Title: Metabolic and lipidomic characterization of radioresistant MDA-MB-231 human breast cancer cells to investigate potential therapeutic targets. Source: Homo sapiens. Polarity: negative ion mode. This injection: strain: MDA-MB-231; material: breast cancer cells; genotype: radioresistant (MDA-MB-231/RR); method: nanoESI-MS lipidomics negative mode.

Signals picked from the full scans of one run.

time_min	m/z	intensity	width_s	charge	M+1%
0.45	885.6	1.2e4	12	-	-
0.45	584.0	9.7e3	6	-	-
0.45	535.0	1.2e4	6	-	-
0.45	587.2	8.5e3	3	-	-
0.45	787.6	8.0e3	3	-	-
0.45	565.2	1.4e4	7	-	-
0.45	788.3	1.4e4	8	-	-
0.45	563.6	1.1e4	1	-	-
0.45	559.1	7.9e3	5	-	-
0.45	609.1	7.6e3	12	-	-
0.45	760.5	7.5e3	2	-	-
0.46	584.9	1.8e4	8	-	-
0.46	785.1	8.4e3	7	-	-
0.46	560.8	7.4e3	8	-	-
0.46	585.9	1.2e4	8	-	-
0.46	886.7	7.5e3	2	-	-
0.46	565.9	8.5e3	2	1	58
0.47	537.0	1.6e4	30	1	41
0.47	564.1	1.4e4	9	-	-
0.47	594.4	7.6e3	1	-	-
0.47	887.7	7.4e3	3	-	-
0.48	534.6	8.6e3	1	-	-
0.48	747.6	7.7e3	2	-	-
0.49	787.8	9.7e3	4	-	-
0.49	561.6	9.3e3	29	-	-
0.49	583.3	8.1e3	11	-	-
0.50	562.3	1.6e4	5	-	-
0.50	747.6	8.2e3	1	-	-
0.50	565.0	1.5e4	6	1	57
0.50	537.3	1.4e4	2	-	-
0.50	585.8	1.0e4	12	-	-
0.50	885.7	9.8e3	1	-	-
0.51	788.5	1.4e4	3	-	-
0.51	587.0	1.1e4	11	-	-
0.51	760.3	9.8e3	12	-	-
0.51	558.9	9.2e3	7	1	49
0.51	787.6	8.1e3	6	-	-
0.51	610.5	7.6e3	20	-	-
0.52	584.4	1.3e4	1	-	-
0.52	564.1	1.4e4	8	-	-
0.52	594.2	1.0e4	6	1	60
0.53	747.5	8.7e3	3	-	-
0.53	536.2	7.9e3	5	-	-
0.53	887.6	7.7e3	4	1	46
0.53	788.3	1.6e4	6	-	-
0.53	786.5	1.4e4	13	-	-
0.53	608.6	7.6e3	17	-	-
0.54	584.1	1.0e4	4	-	-
0.54	785.3	9.1e3	1	-	-
0.54	578.0	7.6e3	9	-	-
0.54	537.3	1.3e4	1	-	-
0.54	747.6	8.5e3	9	-	-
0.54	610.8	8.0e3	20	-	-
0.54	787.9	1.0e4	4	-	-
0.55	594.3	9.0e3	2	-	-
0.55	585.2	1.5e4	3	-	-
0.55	534.9	1.1e4	2	-	-
0.55	610.0	7.3e3	14	-	-
0.55	536.6	1.1e4	2	-	-
0.55	563.6	9.7e3	1	-	-
0.55	785.3	7.7e3	2	-	-
0.55	887.6	7.3e3	5	1	45
0.55	584.5	1.4e4	2	-	-
0.56	586.5	9.9e3	9	-	-
0.56	760.3	1.0e4	5	-	-
0.56	563.2	2.1e4	2	1	53
0.56	562.2	8.5e3	3	-	-
0.56	788.4	1.5e4	6	-	-
0.56	606.9	7.5e3	16	-	-
0.57	786.0	1.5e4	14	1	70
0.57	565.0	1.4e4	9	-	-
0.57	537.2	1.3e4	1	-	-
0.57	582.6	7.4e3	4	-	-
0.58	563.3	1.7e4	1	-	-
0.58	586.9	1.0e4	4	1	55
0.58	785.7	1.1e4	6	-	-
0.58	566.1	8.3e3	3	-	-
0.58	788.7	1.2e4	2	-	-
0.58	561.0	8.1e3	5	-	-
0.59	608.7	9.3e3	22	-	-
0.59	818.4	7.5e3	4	-	-
0.59	584.2	1.0e4	3	-	-
0.59	611.1	8.5e3	6	-	-
0.59	562.2	1.2e4	6	-	-
0.59	564.7	1.1e4	2	-	-
0.59	558.9	8.1e3	12	-	-
0.60	584.9	1.8e4	14	-	-
0.60	586.7	1.0e4	9	-	-
0.60	787.1	9.2e3	15	-	-
0.61	563.9	1.3e4	3	-	-
0.61	562.6	1.5e4	1	-	-
0.61	785.3	8.0e3	3	-	-
0.61	807.8	7.7e3	11	-	-
0.61	585.2	1.6e4	1	-	-
0.61	787.5	8.3e3	6	-	-
0.61	594.4	7.5e3	1	-	-
0.62	608.3	8.2e3	9	-	-
0.62	535.1	1.2e4	15	1	55
0.62	586.2	9.8e3	7	-	-
0.62	885.7	1.0e4	2	1	63
0.63	586.9	1.2e4	16	-	-
0.63	582.8	8.5e3	19	-	-
0.63	566.1	8.2e3	3	-	-
0.63	560.9	8.1e3	3	-	-
0.63	537.2	1.5e4	6	-	-
0.63	785.6	1.2e4	3	-	-
0.63	585.9	9.6e3	8	-	-
0.63	594.1	9.3e3	8	1	52
0.63	789.3	7.7e3	18	-	-
0.63	586.7	9.8e3	2	-	-
0.63	747.6	8.3e3	6	1	72
0.64	584.6	1.7e4	3	-	-
0.64	565.0	1.5e4	5	-	-
0.64	609.1	7.8e3	11	-	-
0.64	564.1	1.2e4	7	-	-
0.64	561.2	8.5e3	8	-	-
0.65	786.1	1.3e4	1	-	-
0.65	788.9	1.0e4	3	-	-
0.65	584.2	1.5e4	4	-	-
0.65	587.2	9.0e3	2	-	-
0.65	807.3	8.0e3	12	-	-
0.66	582.7	7.9e3	15	-	-
0.66	538.1	7.4e3	18	-	-
0.66	562.3	8.8e3	1	-	-
0.66	718.6	8.0e3	9	-	-
0.66	563.0	1.9e4	3	-	-
0.67	564.1	1.2e4	3	-	-
0.67	563.4	1.7e4	2	-	-
0.67	610.6	7.5e3	25	-	-
0.67	585.2	1.7e4	1	-	-
0.67	786.1	1.6e4	4	-	-
0.67	788.4	1.3e4	4	1	51
0.67	566.1	8.2e3	3	-	-
0.67	583.8	8.1e3	1	-	-
0.67	760.7	7.9e3	2	-	-
0.67	760.3	9.5e3	11	-	-
0.68	787.8	9.4e3	5	-	-
0.68	586.6	8.7e3	5	-	-
0.68	885.6	1.1e4	9	1	62
0.68	759.8	7.6e3	3	-	-
0.69	611.0	8.2e3	8	-	-
0.69	562.8	2.0e4	1	-	-
0.69	564.1	1.4e4	11	-	-
0.69	561.1	8.4e3	7	-	-
0.69	565.0	1.5e4	4	-	-
0.69	536.4	9.8e3	6	-	-
0.69	808.1	7.8e3	11	-	-
0.70	786.4	1.3e4	7	-	-
0.70	562.0	9.1e3	8	-	-
0.70	566.0	8.2e3	4	-	-
0.71	584.7	1.8e4	8	1	59
0.71	885.6	1.1e4	3	-	-
0.71	760.3	8.7e3	12	-	-
0.71	559.0	8.6e3	10	-	-
0.71	587.1	8.4e3	1	-	-
0.71	611.4	7.4e3	3	-	-
0.71	561.0	9.2e3	5	-	-
0.71	582.4	7.9e3	11	-	-
0.72	561.6	7.8e3	4	-	-
0.72	747.6	8.7e3	8	-	-
0.72	788.7	1.2e4	1	-	-
0.72	760.9	8.7e3	3	-	-
0.72	584.3	1.4e4	7	-	-
0.72	786.8	8.4e3	3	-	-
0.72	611.0	7.6e3	12	-	-
0.73	788.4	1.5e4	5	-	-
0.74	787.9	1.2e4	10	-	-
0.74	583.7	7.4e3	6	-	-
0.74	785.7	1.3e4	10	-	-
0.74	562.4	9.8e3	1	-	-
0.74	560.6	7.9e3	3	-	-
0.74	536.7	1.2e4	4	-	-
0.74	594.2	9.6e3	8	1	45
0.74	566.3	8.4e3	1	-	-
0.75	608.7	8.3e3	6	-	-
0.75	565.0	1.5e4	6	-	-
0.75	535.3	1.1e4	4	-	-
0.75	586.5	8.4e3	3	-	-
0.75	563.0	2.1e4	11	-	-
0.75	807.6	8.0e3	8	-	-
0.76	584.3	1.1e4	2	-	-
0.76	563.8	1.1e4	4	-	-
0.76	562.3	1.1e4	6	-	-
0.76	585.0	1.8e4	7	-	-
0.76	786.2	1.4e4	6	-	-
0.76	788.3	1.3e4	10	-	-
0.76	885.5	1.1e4	6	-	-
0.76	718.6	8.2e3	3	-	-
0.77	586.4	9.2e3	6	-	-
0.77	565.3	1.2e4	1	-	-
0.77	558.9	8.3e3	8	-	-
0.77	760.2	9.7e3	8	-	-
0.78	566.1	9.5e3	5	-	-
0.78	885.6	1.1e4	6	1	50
0.78	594.1	8.3e3	3	-	-
0.78	760.5	7.9e3	1	-	-
0.79	789.3	8.7e3	11	1	65
0.79	561.0	7.8e3	8	-	-
0.79	785.2	9.8e3	3	-	-
0.79	563.2	1.7e4	1	-	-
